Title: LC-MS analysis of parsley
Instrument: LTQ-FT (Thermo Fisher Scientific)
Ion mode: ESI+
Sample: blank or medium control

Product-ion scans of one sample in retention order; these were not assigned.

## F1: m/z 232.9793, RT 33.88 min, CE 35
177.008 5
191.881 100
209.876 21
217.938 11

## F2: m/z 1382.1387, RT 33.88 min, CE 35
1287.312 51
1360.971 100
1364.412 48

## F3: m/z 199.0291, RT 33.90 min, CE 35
67.040 6
68.951 11
71.060 4
78.945 5
81.019 13
83.046 27
86.006 5
93.067 12
95.034 16
96.021 5
97.005 25
99.978 8
107.068 16
111.057 13
114.065 7
121.114 13
125.084 3
128.129 9
158.023 100
163.110 6
180.063 4
181.135 9

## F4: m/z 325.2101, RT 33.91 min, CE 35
213.220 3
268.188 62
269.192 100

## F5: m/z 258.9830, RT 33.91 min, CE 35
173.854 4
175.041 5
185.236 8
199.071 3
202.855 5
215.267 5
217.905 100
235.749 6
241.199 8

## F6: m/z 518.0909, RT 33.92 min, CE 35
357.704 42
385.217 17
402.194 22
427.090 19
440.284 56
443.678 8
453.128 19
458.364 15
461.826 7
471.029 19
473.424 24
474.940 63
476.947 99
481.655 40
482.361 50
493.427 13
499.903 100
500.564 7
504.306 39
508.925 20

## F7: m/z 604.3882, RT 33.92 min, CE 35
207.051 20
263.303 52
430.126 7
475.077 93
530.935 26
534.414 19
538.435 5
556.602 21
558.066 17
561.523 21
562.916 63
567.750 7
568.740 5
586.238 100
587.121 8
596.676 42

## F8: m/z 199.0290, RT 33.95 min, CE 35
66.929 4
69.023 12
71.070 4
72.042 4
79.053 4
80.958 12
83.005 20
86.036 5
93.089 9
95.008 14
96.983 20
100.035 7
107.059 13
109.098 4
110.994 16
113.938 8
121.048 16
125.143 4
128.059 5
135.143 4
157.897 100
181.059 5

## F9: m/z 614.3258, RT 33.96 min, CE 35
339.148 34
352.251 13
356.120 14
451.495 17
460.557 11
463.269 31
465.910 41
495.846 11
502.955 12
515.913 38
540.844 34
557.177 20
567.605 30
570.934 22
573.125 41
578.082 92
582.292 97
585.804 28
591.777 100
595.615 28
597.235 11
607.546 28

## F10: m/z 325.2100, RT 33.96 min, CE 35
213.084 4
268.196 53
269.239 100

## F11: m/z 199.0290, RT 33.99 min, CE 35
67.042 4
69.001 9
71.995 4
78.980 4
80.945 10
82.974 20
84.003 3
86.022 4
93.110 7
94.938 9
97.095 18
100.061 8
106.957 13
111.101 13
114.138 7
121.094 12
125.037 4
128.112 6
156.124 3
157.876 100
163.134 3
181.066 7

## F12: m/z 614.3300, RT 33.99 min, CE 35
238.013 42
274.155 88
359.111 13
388.979 45
483.930 21
531.718 76
567.948 55
568.921 42
572.775 10
579.125 17
586.017 100
586.735 38
590.289 36
596.265 58
596.893 18
599.178 28

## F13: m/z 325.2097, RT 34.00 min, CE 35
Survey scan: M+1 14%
268.157 52
269.117 100

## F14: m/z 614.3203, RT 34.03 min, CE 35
318.736 64
468.192 44
470.412 10
545.435 100
547.926 42
555.589 52
557.964 26
559.213 26
561.315 29
567.813 22
570.988 53
572.459 33
575.793 30
577.647 10
587.472 99
595.948 64
596.853 79
599.878 27

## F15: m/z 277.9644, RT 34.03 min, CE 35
131.031 4
177.179 3
221.279 6
231.138 4
232.058 3
235.146 94
236.968 100
259.754 14
264.102 6

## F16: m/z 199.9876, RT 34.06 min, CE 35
158.871 100

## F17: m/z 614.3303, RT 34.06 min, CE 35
198.985 11
287.170 21
330.333 13
357.148 7
500.126 41
552.345 23
559.238 36
567.203 54
568.806 16
569.944 68
572.747 27
586.909 19
594.888 25
595.559 45
596.164 100
596.820 25

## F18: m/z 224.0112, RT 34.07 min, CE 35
129.064 5
152.043 4
153.167 25
154.104 3
167.946 4
179.079 4
180.965 5
182.952 100
188.137 6
195.171 4
200.860 8
207.082 28
207.994 7

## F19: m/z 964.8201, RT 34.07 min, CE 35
876.625 100
887.379 76
946.821 72

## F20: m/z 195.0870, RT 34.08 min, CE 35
89.085 7
110.010 3
133.135 5
135.019 3
137.974 100
151.027 10
153.897 4
177.153 8

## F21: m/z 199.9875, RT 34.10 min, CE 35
158.870 100

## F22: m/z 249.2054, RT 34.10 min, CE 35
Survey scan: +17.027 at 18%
100.888 4
114.995 23
117.058 11
172.987 100
174.973 9
193.118 3
208.025 4
225.843 4
231.020 10

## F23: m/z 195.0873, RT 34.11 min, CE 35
89.050 7
109.948 4
133.069 6
137.961 100
151.159 4
177.127 10

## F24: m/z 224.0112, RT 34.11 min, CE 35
151.992 14
153.075 7
153.995 4
165.038 6
182.870 100
196.018 4
200.762 13
203.773 4
206.184 5
207.039 16
207.995 11

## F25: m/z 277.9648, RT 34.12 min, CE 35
235.170 100
236.870 83
253.857 5
254.800 7
259.281 12
260.202 13

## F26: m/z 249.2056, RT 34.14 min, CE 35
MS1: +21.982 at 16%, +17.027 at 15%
101.072 6
115.089 21
116.910 11
172.987 100
175.058 8
192.947 4
230.996 9

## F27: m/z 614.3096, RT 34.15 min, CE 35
221.039 62
476.703 13
479.668 73
482.381 50
526.833 19
530.974 72
552.980 39
567.867 49
568.553 12
571.207 39
572.031 11
573.031 100
575.466 36
584.780 39
589.930 67
591.731 79
595.428 63
596.479 44

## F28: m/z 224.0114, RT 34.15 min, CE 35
152.056 11
153.142 10
153.973 5
164.144 3
165.103 3
181.184 8
183.003 100
195.135 3
200.949 4
206.108 4
207.137 17
207.992 14
209.975 5

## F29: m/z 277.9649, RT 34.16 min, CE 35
139.991 3
177.018 3
181.110 4
218.943 4
222.076 4
231.186 4
232.164 3
235.222 100
236.987 82
249.219 3
249.850 6
259.073 16
260.162 17
261.173 4

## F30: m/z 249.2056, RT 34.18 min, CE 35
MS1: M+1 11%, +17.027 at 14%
100.940 6
114.873 40
116.872 15
173.049 100
174.985 9
207.960 5
230.942 15

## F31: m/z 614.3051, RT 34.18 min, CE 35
346.197 27
409.971 20
421.939 11
474.511 18
538.035 7
552.760 62
568.067 28
569.089 30
570.849 38
572.579 15
576.891 33
578.093 11
587.168 13
595.390 50
595.993 100
596.876 71

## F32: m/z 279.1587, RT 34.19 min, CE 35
149.039 37
166.999 31
204.856 100
237.890 12
251.016 5
260.911 20

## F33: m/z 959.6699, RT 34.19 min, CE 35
816.791 100
894.078 31
913.325 55
924.520 79

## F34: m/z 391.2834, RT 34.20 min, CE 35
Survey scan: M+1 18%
133.138 4
149.057 100
149.948 38
167.059 21
168.018 20
279.054 19
279.981 23
305.010 3
313.359 13
329.903 12
333.959 4
351.238 5
356.007 9
369.049 5
374.421 11
375.033 15
382.801 4

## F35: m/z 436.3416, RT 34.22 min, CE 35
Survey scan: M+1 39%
148.967 5
391.022 100
418.993 4

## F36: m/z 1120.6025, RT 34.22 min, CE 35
1066.993 100

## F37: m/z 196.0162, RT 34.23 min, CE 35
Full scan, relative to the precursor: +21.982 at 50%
138.066 100
139.117 14
152.008 6
154.923 75
172.944 3
178.125 8
179.128 3

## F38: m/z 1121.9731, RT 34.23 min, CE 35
655.280 5
666.000 9
746.054 5
766.130 9
778.223 15
791.333 7
878.194 27
890.109 43
970.326 4
990.189 100

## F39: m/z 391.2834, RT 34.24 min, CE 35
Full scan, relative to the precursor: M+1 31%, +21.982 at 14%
148.958 100
150.014 42
167.034 11
167.874 6
227.941 5
238.177 5
277.235 5
279.049 21
280.259 23
319.983 7
330.718 4
343.986 6
345.969 5
350.844 4
363.961 4
365.721 6
368.832 4
371.331 5
374.443 30
375.244 9
382.684 10
383.449 10

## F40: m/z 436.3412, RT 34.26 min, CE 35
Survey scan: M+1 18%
148.820 6
391.010 100
394.841 6
418.819 6

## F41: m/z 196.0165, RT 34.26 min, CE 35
133.142 4
137.997 100
139.119 20
150.985 4
151.945 4
154.849 88
167.890 4
172.871 5
177.178 3
178.133 7

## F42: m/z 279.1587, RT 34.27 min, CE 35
149.042 37
166.961 37
201.075 10
204.190 14
205.010 100
223.031 5
232.919 6
238.111 13
249.818 4
251.179 7
261.133 21

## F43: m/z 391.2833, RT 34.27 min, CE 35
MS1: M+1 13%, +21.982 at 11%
148.924 100
150.066 43
167.081 13
167.963 8
260.982 5
280.072 18
351.088 6
356.331 5
371.714 7
373.079 4
374.128 32
383.777 4

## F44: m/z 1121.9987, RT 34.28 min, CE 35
541.059 5
554.981 7
644.179 3
646.016 6
654.333 4
656.108 6
746.070 4
766.132 4
778.244 11
778.977 8
790.112 3
868.168 6
878.191 56
890.210 29
890.846 8
990.111 100
991.004 20
996.914 4
1104.377 4

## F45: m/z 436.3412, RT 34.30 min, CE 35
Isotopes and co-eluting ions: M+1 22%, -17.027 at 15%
278.967 3
390.329 6
391.070 100
391.969 3
417.027 4

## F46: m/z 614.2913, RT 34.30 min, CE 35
357.261 24
456.810 18
475.524 18
486.119 35
516.544 38
549.901 10
556.973 10
558.006 20
559.388 26
560.888 27
567.825 100
568.865 26
569.961 9
573.570 81
578.479 58
584.540 25
590.857 68
595.494 51
596.650 13

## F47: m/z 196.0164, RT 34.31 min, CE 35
138.064 100
139.055 17
151.198 4
152.055 5
154.896 67
177.142 5

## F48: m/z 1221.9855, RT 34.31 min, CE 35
878.064 15
878.991 5
890.202 9
978.211 14
979.071 6
990.082 38
1090.113 100
1091.189 5
1104.331 4

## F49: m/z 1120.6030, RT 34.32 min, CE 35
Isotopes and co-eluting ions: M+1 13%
790.250 32
990.297 62
1038.532 46
1084.356 15
1103.180 100

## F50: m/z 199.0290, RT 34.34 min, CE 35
66.981 4
68.997 12
72.073 4
78.976 4
80.997 10
82.115 3
82.999 21
92.993 8
94.994 12
97.030 23
100.067 6
107.058 12
111.008 13
113.979 9
121.058 10
125.074 5
128.053 4
156.196 3
157.950 100
163.158 4
180.131 3
181.033 7

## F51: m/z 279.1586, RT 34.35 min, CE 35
148.984 34
167.032 33
201.053 4
204.945 100
236.069 4
237.796 17
261.134 23

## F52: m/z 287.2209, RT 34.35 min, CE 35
99.050 8
125.094 24
154.137 6
163.214 10
175.011 16
187.074 5
188.957 7
199.070 23
209.201 5
222.895 21
225.041 28
226.254 14
229.259 15
231.294 13
233.043 8
239.157 4
244.230 9
246.011 100
249.173 6
259.188 6
269.335 48
270.098 5

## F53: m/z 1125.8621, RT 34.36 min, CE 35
780.107 91
993.618 100
1081.529 44
1083.264 73
1108.611 36

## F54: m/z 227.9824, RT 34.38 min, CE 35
186.898 100

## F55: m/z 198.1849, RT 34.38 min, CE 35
66.970 18
69.031 44
72.062 20
79.029 16
81.000 47
83.010 97
84.982 13
86.064 20
92.997 35
95.018 47
97.058 87
100.098 33
107.032 43
109.071 11
111.115 28
114.080 22
121.095 55
125.127 21
128.159 19
156.807 100
163.187 13
180.136 33

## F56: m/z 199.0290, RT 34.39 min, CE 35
67.011 4
69.047 10
72.019 4
79.019 4
81.048 12
83.028 21
86.089 5
93.042 9
94.970 11
97.072 24
99.993 7
107.090 12
111.063 15
114.027 7
121.091 10
123.086 3
125.032 4
128.043 7
157.902 100
163.088 5
180.182 3
181.176 5

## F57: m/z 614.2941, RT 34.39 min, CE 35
358.305 4
430.960 10
462.157 17
509.116 7
521.305 15
540.120 9
551.144 6
551.864 10
557.968 8
567.682 23
569.014 8
570.255 15
570.859 18
572.651 14
593.725 6
594.844 8
595.936 100
596.980 51

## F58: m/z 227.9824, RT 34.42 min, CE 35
186.873 100

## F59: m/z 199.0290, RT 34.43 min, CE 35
66.920 5
68.970 9
72.011 4
78.952 6
80.967 11
82.006 3
82.942 23
85.980 5
93.067 7
95.085 10
97.001 19
99.971 5
107.011 15
109.023 3
111.010 13
113.931 7
121.052 8
124.081 3
125.085 5
128.108 6
157.910 100
181.171 4

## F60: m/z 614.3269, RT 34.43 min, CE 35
276.180 5
386.270 10
463.139 6
479.853 32
487.652 10
520.200 44
539.868 14
541.887 12
568.133 18
572.836 49
578.604 100
595.114 35
595.905 24
596.941 67

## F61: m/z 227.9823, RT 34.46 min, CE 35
186.953 100

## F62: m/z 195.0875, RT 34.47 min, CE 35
88.873 5
133.037 9
138.019 100
150.858 3
153.930 3
177.052 8

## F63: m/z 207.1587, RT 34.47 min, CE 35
89.043 18
122.954 3
132.989 54
145.078 29
151.137 100
160.995 7
165.161 7
166.087 4
189.109 20
